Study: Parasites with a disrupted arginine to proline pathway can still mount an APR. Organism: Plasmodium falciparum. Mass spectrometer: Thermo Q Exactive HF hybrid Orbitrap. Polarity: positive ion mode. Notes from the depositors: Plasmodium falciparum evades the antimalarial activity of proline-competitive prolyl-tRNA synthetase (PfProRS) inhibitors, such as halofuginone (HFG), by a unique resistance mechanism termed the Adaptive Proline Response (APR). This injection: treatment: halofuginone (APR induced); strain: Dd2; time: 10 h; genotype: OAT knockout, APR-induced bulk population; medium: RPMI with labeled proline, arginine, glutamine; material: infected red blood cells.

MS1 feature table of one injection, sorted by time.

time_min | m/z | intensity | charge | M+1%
0.44 | 81.045 | 1.7e6 | - | -
0.44 | 199.188 | 1.6e6 | - | -
0.44 | 197.173 | 1.1e6 | - | -
0.44 | 171.149 | 6.1e5 | - | -
0.44 | 100.063 | 5.9e5 | - | -
0.44 | 99.055 | 3.9e5 | - | -
0.44 | 161.082 | 1.3e6 | 1 | 7
0.44 | 84.056 | 9.8e5 | - | -
0.44 | 215.089 | 9.1e5 | - | -
0.44 | 107.060 | 6.1e5 | - | -
0.44 | 179.093 | 5.4e5 | - | -
0.44 | 94.052 | 4.9e5 | - | -
0.44 | 215.087 | 4.4e5 | - | -
0.44 | 149.082 | 4.4e5 | - | -
0.44 | 98.047 | 3.5e5 | - | -
0.44 | 170.027 | 3.5e5 | - | -
0.45 | 77.038 | 5.8e5 | - | -
0.46 | 82.052 | 2.2e6 | - | -
0.47 | 123.079 | 1.7e6 | - | -
0.48 | 117.139 | 4.5e5 | - | -
0.48 | 145.170 | 3.5e6 | 1 | 8
0.48 | 141.000 | 2.8e6 | 1 | 6
0.48 | 118.065 | 1.4e6 | 1 | 9
0.48 | 116.107 | 5.3e5 | - | -
0.48 | 130.159 | 5.2e5 | - | -
0.48 | 210.058 | 3.7e5 | - | -
0.49 | 196.170 | 3.3e6 | 1 | 13
0.49 | 100.076 | 3.3e6 | 1 | 7
0.49 | 231.116 | 2.1e6 | 1 | 10
0.49 | 77.039 | 8.1e5 | 1 | 8
0.49 | 212.074 | 6.5e5 | 1 | 13
0.49 | 259.147 | 5.2e5 | - | -
0.49 | 163.133 | 3.5e5 | - | -
0.49 | 124.087 | 3.4e6 | - | -
0.49 | 169.170 | 1.0e6 | - | -
0.50 | 146.154 | 6.6e5 | - | -
0.50 | 279.093 | 9.5e5 | - | -
0.50 | 197.173 | 4.5e5 | - | -
0.51 | 169.170 | 1.3e6 | - | -
0.51 | 199.189 | 5.4e5 | - | -
